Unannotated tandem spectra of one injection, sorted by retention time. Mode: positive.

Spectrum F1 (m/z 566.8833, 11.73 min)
less abundant [10-30%]: m/z 227.954, 265.969, 282.318, 305.159, 435.329
abundant [>30%]: m/z 158.964, 226.951, 294.940, 362.924, 430.915

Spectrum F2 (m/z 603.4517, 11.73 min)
less abundant [10-30%]: m/z 158.966, 291.191, 361.390, 362.920, 430.908, 469.925, 601.471
abundant [>30%]: m/z 226.949, 601.348, 603.459

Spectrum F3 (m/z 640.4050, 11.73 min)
less abundant [10-30%]: m/z 95.082, 129.984, 158.964, 226.953, 391.188, 430.899, 575.368
abundant [>30%]: m/z 122.096, 569.312, 640.411

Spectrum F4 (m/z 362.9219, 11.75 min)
low abundance [<10%]: m/z 184.886, 227.952, 228.952, 294.946, 350.273, 361.108, 361.164, 361.273
abundant [>30%]: m/z 158.965, 226.951

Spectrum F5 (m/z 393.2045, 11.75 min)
low abundance [<10%]: m/z 158.962, 226.953, 325.076, 327.153, 389.179, 391.152, 391.198
abundant [>30%]: m/z 393.210

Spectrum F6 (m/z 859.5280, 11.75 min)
abundant [>30%]: m/z 148.883, 158.964, 223.961, 226.950, 294.933, 318.872, 362.927, 403.943, 441.301, 694.531

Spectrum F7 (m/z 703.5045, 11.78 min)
less abundant [10-30%]: m/z 158.963, 289.094, 345.160, 362.925, 498.899, 591.386, 592.395
abundant [>30%]: m/z 226.951, 430.912, 703.508

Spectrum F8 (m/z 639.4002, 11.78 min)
low abundance [<10%]: m/z 90.977, 158.964, 283.264, 284.264, 294.940, 430.906
less abundant [10-30%]: m/z 226.951, 401.933, 569.319
abundant [>30%]: m/z 639.405

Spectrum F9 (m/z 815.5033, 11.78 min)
low abundance [<10%]: m/z 209.040, 228.959, 265.962, 430.909, 811.775
less abundant [10-30%]: m/z 226.949, 270.972, 294.941, 813.476
abundant [>30%]: m/z 815.510

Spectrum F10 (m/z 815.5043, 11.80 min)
low abundance [<10%]: m/z 270.998, 300.981, 330.841, 522.624
less abundant [10-30%]: m/z 226.950, 252.879, 362.929, 430.908, 495.564
abundant [>30%]: m/z 815.513

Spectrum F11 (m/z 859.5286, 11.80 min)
low abundance [<10%]: m/z 366.252, 413.274, 430.913
less abundant [10-30%]: m/z 226.949, 337.249, 464.889, 501.342, 601.530, 719.860
abundant [>30%]: m/z 859.537

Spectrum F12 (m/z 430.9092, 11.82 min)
low abundance [<10%]: m/z 158.964, 187.073, 227.949, 259.122, 304.968, 310.283
less abundant [10-30%]: m/z 415.255, 429.278, 429.319
abundant [>30%]: m/z 226.952

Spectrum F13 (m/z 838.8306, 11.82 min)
less abundant [10-30%]: m/z 158.967, 294.935, 389.846, 430.912, 566.888, 567.893, 634.880, 702.860
abundant [>30%]: m/z 226.950, 362.926

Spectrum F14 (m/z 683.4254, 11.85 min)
low abundance [<10%]: m/z 147.121, 226.950, 269.013, 362.926, 363.941, 614.349, 681.418
less abundant [10-30%]: m/z 158.964, 430.907
abundant [>30%]: m/z 683.431

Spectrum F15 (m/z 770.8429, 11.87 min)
less abundant [10-30%]: m/z 158.965, 265.957, 430.910, 566.886, 634.871, 702.868, 770.849
abundant [>30%]: m/z 226.951, 362.926, 498.899

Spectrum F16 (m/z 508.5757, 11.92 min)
low abundance [<10%]: m/z 133.090, 254.284, 331.196, 441.297, 466.496, 506.188
less abundant [10-30%]: m/z 505.324, 505.540, 506.547
abundant [>30%]: m/z 508.578

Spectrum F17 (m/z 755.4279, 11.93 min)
low abundance [<10%]: m/z 655.315, 694.353, 695.347, 696.347, 714.389
less abundant [10-30%]: m/z 713.383
abundant [>30%]: m/z 710.382, 711.379, 712.382

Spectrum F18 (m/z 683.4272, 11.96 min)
low abundance [<10%]: m/z 221.083, 227.951, 299.063, 429.088, 547.822, 681.537
less abundant [10-30%]: m/z 226.952, 359.021, 681.411
abundant [>30%]: m/z 683.433

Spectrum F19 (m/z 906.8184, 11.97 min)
less abundant [10-30%]: m/z 158.965, 283.263, 430.917, 494.564, 498.902, 634.878, 702.863, 770.846, 904.564
abundant [>30%]: m/z 226.951

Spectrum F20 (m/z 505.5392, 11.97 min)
less abundant [10-30%]: m/z 188.100, 310.118, 322.865, 434.253, 441.289, 503.764
abundant [>30%]: m/z 184.891, 437.233, 503.285, 505.547

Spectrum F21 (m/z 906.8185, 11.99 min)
less abundant [10-30%]: m/z 430.914, 494.572, 566.888, 634.883, 770.848, 838.834, 904.562
abundant [>30%]: m/z 226.950, 362.925, 903.558

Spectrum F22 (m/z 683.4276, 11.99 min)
low abundance [<10%]: m/z 613.329
less abundant [10-30%]: m/z 226.951, 265.954, 266.996, 342.010, 359.026, 429.086, 430.085, 619.421
abundant [>30%]: m/z 683.431

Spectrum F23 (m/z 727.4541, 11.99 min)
low abundance [<10%]: m/z 119.089, 252.882, 396.291, 525.311, 657.359, 725.526
less abundant [10-30%]: m/z 226.950, 682.471, 685.437
abundant [>30%]: m/z 727.458

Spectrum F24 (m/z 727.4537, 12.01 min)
low abundance [<10%]: m/z 158.957, 226.952, 352.850, 424.342, 430.909, 547.310, 657.370, 685.433, 687.433
abundant [>30%]: m/z 727.459

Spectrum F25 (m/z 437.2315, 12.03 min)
low abundance [<10%]: m/z 151.037, 215.087, 216.920, 245.079, 320.879, 354.987, 406.702, 434.284, 435.214
abundant [>30%]: m/z 437.234

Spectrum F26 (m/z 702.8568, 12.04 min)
low abundance [<10%]: m/z 289.093, 390.240
less abundant [10-30%]: m/z 401.932, 498.897, 566.885, 699.462
abundant [>30%]: m/z 158.964, 226.952, 362.926, 430.910

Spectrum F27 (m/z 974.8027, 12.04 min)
less abundant [10-30%]: m/z 158.963, 265.960, 430.910, 498.907, 634.863, 702.859, 770.858, 838.836
abundant [>30%]: m/z 226.951, 362.924

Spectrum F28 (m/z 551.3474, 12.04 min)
low abundance [<10%]: m/z 209.038, 228.236, 362.067, 518.320, 548.628
less abundant [10-30%]: m/z 282.308, 503.238, 549.332
abundant [>30%]: m/z 481.260, 551.355

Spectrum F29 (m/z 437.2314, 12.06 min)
low abundance [<10%]: m/z 197.975, 252.879, 254.032, 315.142, 361.730, 434.286, 434.386, 435.217, 435.292
abundant [>30%]: m/z 437.236

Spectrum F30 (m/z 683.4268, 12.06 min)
low abundance [<10%]: m/z 173.078, 184.107, 213.081, 226.955, 231.122, 361.995, 362.921, 663.446, 681.567
abundant [>30%]: m/z 683.431

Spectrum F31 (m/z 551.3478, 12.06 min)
low abundance [<10%]: m/z 213.127, 243.121, 298.353, 299.364, 483.044, 549.300
less abundant [10-30%]: m/z 287.152, 481.256, 482.267
abundant [>30%]: m/z 551.353

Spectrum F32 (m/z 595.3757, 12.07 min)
low abundance [<10%]: m/z 158.961, 219.174, 525.286, 547.264, 593.330
less abundant [10-30%]: m/z 155.068, 226.948, 362.926, 526.286
abundant [>30%]: m/z 595.380

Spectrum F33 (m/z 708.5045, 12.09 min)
less abundant [10-30%]: m/z 226.951, 439.201, 496.269, 552.331, 607.389
abundant [>30%]: m/z 495.264, 551.327, 663.451, 664.452, 708.509

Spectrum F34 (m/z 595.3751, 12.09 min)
low abundance [<10%]: m/z 259.115, 321.147, 323.942, 526.289
less abundant [10-30%]: m/z 200.100, 226.949, 362.930, 525.285, 593.379
abundant [>30%]: m/z 595.379

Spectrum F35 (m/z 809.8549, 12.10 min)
low abundance [<10%]: m/z 135.107, 158.961, 265.962, 362.934, 430.913, 539.242, 566.891
less abundant [10-30%]: m/z 151.130, 226.952
abundant [>30%]: m/z 150.127

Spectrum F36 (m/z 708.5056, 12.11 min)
less abundant [10-30%]: m/z 552.328, 607.386, 665.456
abundant [>30%]: m/z 439.201, 495.263, 496.267, 551.326, 663.450, 664.455, 708.509

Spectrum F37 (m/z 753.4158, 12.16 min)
low abundance [<10%]: m/z 419.746
less abundant [10-30%]: m/z 94.064, 419.245, 687.440, 709.375, 710.382, 711.372, 753.419
abundant [>30%]: m/z 685.432, 686.439

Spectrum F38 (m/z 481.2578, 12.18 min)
low abundance [<10%]: m/z 303.143, 316.787, 344.162, 362.920, 365.244, 441.297, 474.801, 475.304, 477.654
abundant [>30%]: m/z 481.262

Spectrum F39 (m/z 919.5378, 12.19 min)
low abundance [<10%]: m/z 259.082, 294.941, 686.429
less abundant [10-30%]: m/z 226.953, 257.136, 258.100, 634.890, 685.437
abundant [>30%]: m/z 257.099, 261.130

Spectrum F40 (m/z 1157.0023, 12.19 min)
low abundance [<10%]: m/z 401.938, 1002.783
less abundant [10-30%]: m/z 158.964, 226.953, 430.912, 496.575, 498.901, 685.446
abundant [>30%]: m/z 494.566, 495.570

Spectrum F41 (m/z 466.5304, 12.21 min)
low abundance [<10%]: m/z 129.987, 232.131, 427.288, 463.847
less abundant [10-30%]: m/z 265.959, 463.276, 463.705, 463.776, 464.307
abundant [>30%]: m/z 466.533

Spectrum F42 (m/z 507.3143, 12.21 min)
less abundant [10-30%]: m/z 155.067, 166.101, 234.986, 438.255, 492.197
abundant [>30%]: m/z 437.235, 504.275, 504.509, 505.333, 505.546

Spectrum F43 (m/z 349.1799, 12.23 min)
low abundance [<10%]: m/z 149.016, 173.078, 202.106, 218.179, 262.911, 280.997, 332.260, 347.129
less abundant [10-30%]: m/z 347.165
abundant [>30%]: m/z 349.183

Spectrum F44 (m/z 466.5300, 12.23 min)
low abundance [<10%]: m/z 195.104, 242.282, 242.925, 265.965, 463.773, 464.304
less abundant [10-30%]: m/z 226.952, 463.271, 463.300
abundant [>30%]: m/z 466.533

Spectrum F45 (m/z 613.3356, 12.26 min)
less abundant [10-30%]: m/z 133.087, 158.964, 226.954, 294.938, 403.982, 420.873, 609.677, 611.333, 611.377
abundant [>30%]: m/z 613.336

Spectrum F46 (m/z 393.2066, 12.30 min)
low abundance [<10%]: m/z 120.984, 213.921, 226.947, 276.969, 303.260, 325.061, 390.235, 391.199, 391.272
abundant [>30%]: m/z 393.210

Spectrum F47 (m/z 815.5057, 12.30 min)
low abundance [<10%]: m/z 218.921, 393.216, 471.325, 538.264
less abundant [10-30%]: m/z 150.129, 226.951, 539.259, 540.273, 812.776
abundant [>30%]: m/z 815.514

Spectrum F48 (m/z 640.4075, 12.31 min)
less abundant [10-30%]: m/z 158.969, 227.957, 228.952, 230.928, 232.983, 521.591, 637.292, 638.418
abundant [>30%]: m/z 226.951, 640.407

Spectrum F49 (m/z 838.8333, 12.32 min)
less abundant [10-30%]: m/z 158.963, 362.920, 431.926, 567.884, 634.871, 703.869
abundant [>30%]: m/z 226.951, 430.915, 566.887, 702.864

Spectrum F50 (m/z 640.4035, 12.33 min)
less abundant [10-30%]: m/z 173.094, 197.978, 265.963, 273.226, 312.301, 336.933, 472.224, 638.865
abundant [>30%]: m/z 226.948, 640.411

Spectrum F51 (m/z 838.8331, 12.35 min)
low abundance [<10%]: m/z 265.958, 772.496
less abundant [10-30%]: m/z 158.966, 362.923, 430.913, 498.900, 566.889, 634.875, 702.855
abundant [>30%]: m/z 226.952

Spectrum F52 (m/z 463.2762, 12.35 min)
less abundant [10-30%]: m/z 189.095, 227.956, 242.284, 275.175, 293.167, 326.946, 411.983
abundant [>30%]: m/z 158.962, 226.955, 393.210

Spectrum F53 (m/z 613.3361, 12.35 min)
low abundance [<10%]: m/z 339.151, 481.247, 611.332
less abundant [10-30%]: m/z 150.126, 265.963, 282.329, 285.817, 457.277, 610.358
abundant [>30%]: m/z 613.336

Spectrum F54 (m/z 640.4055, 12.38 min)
low abundance [<10%]: m/z 282.326, 621.639, 637.379
less abundant [10-30%]: m/z 158.962, 226.952, 283.271, 569.313, 570.317, 573.326
abundant [>30%]: m/z 640.408

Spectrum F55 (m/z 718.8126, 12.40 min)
less abundant [10-30%]: m/z 151.152, 158.961, 430.912, 447.907, 597.441, 715.426, 716.432, 716.802
abundant [>30%]: m/z 226.952, 718.816

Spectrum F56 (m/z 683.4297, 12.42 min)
low abundance [<10%]: m/z 129.988, 158.961, 228.959, 311.933, 317.920, 597.343, 680.445
less abundant [10-30%]: m/z 226.952, 613.333
abundant [>30%]: m/z 683.433

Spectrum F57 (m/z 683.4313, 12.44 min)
low abundance [<10%]: m/z 186.988, 226.949, 329.256, 430.906, 460.935, 519.342, 652.728
less abundant [10-30%]: m/z 158.960, 613.334
abundant [>30%]: m/z 683.433

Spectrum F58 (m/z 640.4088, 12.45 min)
less abundant [10-30%]: m/z 228.954, 304.987, 362.946, 435.189, 522.835, 570.319
abundant [>30%]: m/z 226.950, 430.914, 569.308, 640.406

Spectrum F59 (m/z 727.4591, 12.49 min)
low abundance [<10%]: m/z 243.085, 243.119, 320.875, 657.372, 687.429, 725.345
less abundant [10-30%]: m/z 226.955, 686.439
abundant [>30%]: m/z 685.435, 727.461

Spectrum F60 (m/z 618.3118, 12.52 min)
abundant [>30%]: m/z 315.055, 333.065, 335.066, 521.223, 522.226, 523.215, 524.225, 577.284, 578.286, 579.286

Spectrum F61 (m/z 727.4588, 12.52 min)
less abundant [10-30%]: m/z 226.948, 252.871, 302.201, 320.855, 367.030, 685.432, 686.434, 687.439, 725.430
abundant [>30%]: m/z 727.459

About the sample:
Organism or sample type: Cyanobacteria
MS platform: maXis
Preparation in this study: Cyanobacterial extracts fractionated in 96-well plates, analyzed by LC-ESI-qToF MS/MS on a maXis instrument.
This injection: method: LC-ESI-qToF MS/MS, maXis
Dataset: Cyanobacteria
Accession: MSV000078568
